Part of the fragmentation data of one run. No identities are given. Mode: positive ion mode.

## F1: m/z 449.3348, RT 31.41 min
(125.148 26)
(137.140 30)
(151.154 44)
(179.161 32)
(193.155 26)
(207.212 21)
(221.169 23)
(263.306 21)
(305.372 31)
(323.242 25)
(327.237 25)
(337.317 25)
(347.402 26)
(361.341 24)
(373.411 25)
(375.459 26)
(376.353 22)
(389.326 121)
(391.368 148)
(393.267 125)
(403.349 73)
(407.479 23)
(413.429 130)
(421.397 47)
(431.400 1000)
(432.290 54)

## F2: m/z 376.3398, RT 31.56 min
(99.109 66)
(111.131 35)
(123.138 46)
(125.133 29)
(151.153 76)
(152.160 43)
(157.113 41)
(207.229 32)
(261.001 31)
(264.209 50)
(265.174 109)
(274.150 36)
(293.217 182)
(294.182 40)
(302.216 50)
(307.309 31)
(316.281 44)
(320.392 109)
(321.188 970)
(331.367 66)
(340.340 45)
(341.345 141)
(345.399 32)
(358.292 502)
(359.354 1000)

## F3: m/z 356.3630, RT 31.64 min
(90.055 35)
(90.090 30)
(95.085 56)
(97.101 50)
(100.075 44)
(102.054 46)
(104.033 41)
(111.116 35)
(201.159 33)
(234.156 42)
(268.001 38)
(268.298 51)
(270.314 96)
(282.278 134)
(282.315 35)
(284.297 44)
(286.010 82)
(295.298 290)
(296.330 199)
(300.165 83)
(300.323 67)
(308.331 60)
(310.311 83)
(310.345 176)
(314.341 190)
(326.340 177)
(328.354 57)
(338.341 1000)

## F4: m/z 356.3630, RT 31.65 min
(231.282 20)
(268.153 27)
(282.269 31)
(295.332 99)
(296.362 69)
(300.368 107)
(301.274 21)
(310.328 97)
(311.362 31)
(314.372 47)
(324.368 54)
(338.359 1000)
(339.410 74)

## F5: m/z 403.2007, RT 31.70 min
(137.138 35)
(149.173 27)
(175.187 24)
(207.190 29)
(258.324 22)
(286.331 30)
(291.130 55)
(319.343 20)
(329.293 154)
(335.365 31)
(347.163 1000)
(348.133 59)
(366.343 200)
(367.421 67)
(384.363 290)
(385.356 325)

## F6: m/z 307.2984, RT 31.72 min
(81.088 29)
(85.104 23)
(97.094 56)
(109.072 67)
(111.110 55)
(121.125 36)
(135.167 27)
(139.163 76)
(149.141 63)
(151.166 68)
(163.205 90)
(165.168 73)
(167.186 72)
(177.175 80)
(181.142 63)
(191.185 83)
(195.122 48)
(205.183 104)
(209.265 33)
(219.242 44)
(223.082 48)
(233.265 72)
(237.240 58)
(247.300 24)
(249.270 38)
(251.097 150)
(261.314 22)
(289.275 1000)

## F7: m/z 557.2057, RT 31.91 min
(183.185 94)
(339.990 92)
(499.488 28)
(500.386 44)
(501.351 115)
(521.414 31)
(537.811 26)
(538.651 62)
(540.037 1000)
(548.821 25)

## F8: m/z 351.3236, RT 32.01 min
(95.085 606)
(97.101 383)
(109.101 890)
(111.116 331)
(113.059 409)
(121.101 163)
(123.080 140)
(123.116 816)
(137.096 207)
(137.132 1000)
(141.091 307)
(151.111 176)
(151.148 495)
(155.106 228)
(165.127 277)
(165.163 274)
(179.142 212)
(179.179 266)
(183.137 666)
(189.163 149)
(197.153 151)
(207.173 216)
(221.189 176)
(249.221 218)
(263.236 155)
(315.304 232)
(333.314 591)
(351.322 914)

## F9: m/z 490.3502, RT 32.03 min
(92.107 24)
(95.883 24)
(123.079 33)
(135.080 32)
(149.095 37)
(163.152 30)
(174.148 27)
(191.105 31)
(191.142 60)
(205.158 68)
(206.161 81)
(233.153 70)
(234.157 112)
(235.162 49)
(252.167 59)
(253.171 36)
(265.061 64)
(266.064 31)
(321.124 262)
(322.127 375)
(377.186 348)
(378.189 1000)
(417.075 23)
(434.250 110)
(458.184 27)

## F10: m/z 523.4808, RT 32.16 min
(137.087 25)
(193.194 31)
(221.215 21)
(235.298 22)
(249.189 32)
(251.259 22)
(270.999 27)
(295.269 40)
(309.181 28)
(351.410 23)
(365.259 28)
(405.368 23)
(409.348 40)
(411.327 63)
(435.354 104)
(445.411 26)
(449.486 46)
(459.435 78)
(463.354 78)
(465.405 174)
(467.418 65)
(477.458 149)
(487.511 129)
(489.424 22)
(491.390 21)
(493.657 20)
(505.404 1000)
(506.466 203)

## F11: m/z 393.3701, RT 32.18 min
(95.132 49)
(109.124 121)
(111.144 35)
(113.128 49)
(123.110 98)
(149.103 97)
(150.078 69)
(151.147 141)
(163.191 25)
(165.180 73)
(169.171 29)
(179.215 30)
(219.248 25)
(225.251 28)
(263.254 34)
(267.175 31)
(277.341 24)
(279.154 29)
(280.304 68)
(281.277 105)
(291.346 24)
(317.385 36)
(333.378 56)
(335.386 530)
(337.332 120)
(351.416 121)
(375.414 1000)
(376.315 518)

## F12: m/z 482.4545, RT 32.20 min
(123.085 29)
(183.135 67)
(227.203 30)
(253.281 33)
(255.188 53)
(283.245 86)
(284.956 38)
(297.207 36)
(339.206 44)
(353.346 60)
(356.375 48)
(357.312 30)
(371.310 36)
(394.468 37)
(395.405 41)
(422.396 69)
(423.335 54)
(424.384 89)
(425.270 32)
(427.151 495)
(429.419 38)
(436.479 68)
(437.314 129)
(438.387 38)
(446.675 48)
(447.425 286)
(464.379 562)
(465.406 1000)

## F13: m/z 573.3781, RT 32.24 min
(95.085 396)
(102.127 1000)
(109.100 542)
(121.101 365)
(123.116 502)
(137.149 303)
(147.994 282)
(175.149 397)
(251.920 315)
(270.314 523)
(286.310 673)
(287.313 892)
(389.077 292)
(401.220 272)
(457.282 610)
(499.292 824)
(508.245 280)
(515.441 917)

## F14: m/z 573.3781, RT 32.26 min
(286.359 66)
(287.361 99)
(461.270 61)
(497.507 31)
(499.400 20)
(501.536 46)
(515.448 117)
(516.548 41)
(517.301 154)
(527.329 54)
(528.513 37)
(529.475 29)
(531.365 21)
(537.422 44)
(538.324 22)
(541.321 26)
(545.411 30)
(554.727 131)
(555.420 1000)
(556.411 72)
(564.522 29)

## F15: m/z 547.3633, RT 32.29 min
(360.991 21)
(419.344 45)
(459.411 20)
(475.330 51)
(487.519 54)
(489.443 92)
(490.450 33)
(491.366 124)
(511.398 51)
(515.472 28)
(528.447 54)
(529.426 499)
(530.401 1000)

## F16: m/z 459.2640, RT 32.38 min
(403.213 1000)
(403.983 27)
(441.370 50)

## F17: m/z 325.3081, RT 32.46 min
(95.085 109)
(97.064 30)
(97.101 95)
(99.080 19)
(101.060 15)
(107.085 35)
(109.101 103)
(111.080 30)
(111.116 63)
(121.101 51)
(123.116 80)
(125.096 23)
(125.132 19)
(135.080 37)
(135.116 77)
(137.132 42)
(139.111 22)
(149.132 68)
(151.148 23)
(153.127 16)
(163.148 30)
(177.163 24)
(257.247 45)
(282.315 30)
(283.317 20)
(289.288 80)
(307.298 369)
(325.306 1000)

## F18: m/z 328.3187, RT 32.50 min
(267.337 20)
(268.311 21)
(269.300 26)
(270.333 30)
(280.341 47)
(298.307 1000)
(299.310 41)
(300.332 37)
(311.305 284)

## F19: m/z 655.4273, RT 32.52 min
(281.332 29)
(286.185 23)
(328.298 62)
(339.373 22)
(365.297 21)
(370.407 37)
(507.358 33)
(529.456 41)
(543.251 39)
(549.629 23)
(595.550 38)
(596.595 26)
(597.523 74)
(599.307 111)
(619.742 36)
(620.478 24)
(636.824 24)
(637.674 178)
(638.386 1000)

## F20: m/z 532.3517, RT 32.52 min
(95.086 29)
(109.100 36)
(146.827 21)
(170.026 22)
(187.798 23)
(195.045 22)
(213.031 52)
(269.093 31)
(292.200 30)
(293.204 48)
(299.218 26)
(308.110 29)
(356.376 31)
(363.138 118)
(363.163 112)
(364.169 217)
(373.309 22)
(378.190 62)
(419.195 320)
(419.245 41)
(420.199 1000)
(458.290 53)
(473.719 21)
(475.257 49)
(476.259 346)
(513.423 34)
(517.410 29)

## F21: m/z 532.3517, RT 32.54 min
(419.401 20)
(420.312 81)
(469.441 22)
(474.746 38)
(475.428 180)
(476.332 1000)
(487.457 23)
(497.352 36)
(514.371 277)
(515.478 150)

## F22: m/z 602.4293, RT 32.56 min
(270.334 331)
(307.282 31)
(313.392 47)
(406.781 35)
(431.487 29)
(489.446 49)
(490.393 60)
(513.667 50)
(515.368 1000)
(516.430 36)
(526.242 31)
(528.531 30)
(539.515 65)
(542.366 63)
(543.489 42)
(544.627 110)
(545.717 47)
(546.492 92)
(556.467 59)
(557.426 233)
(558.415 30)
(565.798 69)
(566.485 75)
(567.426 88)
(583.639 203)
(584.609 646)
(585.487 571)
(593.527 140)

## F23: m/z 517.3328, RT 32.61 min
(227.200 55)
(331.145 26)
(347.139 32)
(348.143 120)
(349.145 114)
(387.207 155)
(403.202 84)
(404.205 555)
(405.208 1000)
(443.269 121)
(460.268 139)
(461.272 609)
(517.336 129)

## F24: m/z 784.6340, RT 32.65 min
(184.073 33)
(256.299 26)
(270.314 1000)
(291.077 26)
(347.139 171)
(403.201 675)
(441.253 21)
(459.264 224)
(515.326 26)

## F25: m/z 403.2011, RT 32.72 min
(291.060 38)
(347.150 1000)
(348.035 40)
(384.344 23)
(385.305 130)

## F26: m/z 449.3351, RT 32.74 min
(109.089 32)
(123.105 86)
(137.147 23)
(151.115 53)
(165.186 46)
(179.211 30)
(193.185 32)
(221.217 23)
(247.234 21)
(263.297 22)
(279.250 22)
(307.363 26)
(323.386 30)
(347.314 27)
(361.426 23)
(375.317 34)
(389.381 86)
(391.303 243)
(393.213 89)
(403.317 49)
(413.429 110)
(421.464 55)
(431.398 1000)
(432.327 55)

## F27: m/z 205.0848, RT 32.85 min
(121.153 27)
(135.165 240)
(143.991 23)
(145.084 48)
(149.157 1000)
(159.171 45)
(163.181 111)
(164.128 20)
(177.089 33)
(188.221 50)

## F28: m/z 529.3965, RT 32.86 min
(211.051 87)
(267.113 153)
(361.155 99)
(417.217 1000)
(473.279 802)

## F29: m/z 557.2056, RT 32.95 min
(95.085 45)
(109.101 46)
(183.174 58)
(295.144 139)
(340.004 67)
(389.186 66)
(445.248 825)
(500.299 27)
(501.310 1000)

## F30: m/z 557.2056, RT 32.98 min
(183.226 45)
(295.224 21)
(339.985 50)
(445.317 78)
(500.699 83)
(501.320 1000)
(522.504 21)
(538.456 49)
(539.597 318)
(540.224 380)
(549.239 28)

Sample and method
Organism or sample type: Homo sapiens
MS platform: LTQ Orbitrap Velos
Time: 48 h
Treatment: icMERS-CoV infection
Method: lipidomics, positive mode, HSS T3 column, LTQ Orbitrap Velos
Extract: MPLEx chloroform phase (lipids)
Material: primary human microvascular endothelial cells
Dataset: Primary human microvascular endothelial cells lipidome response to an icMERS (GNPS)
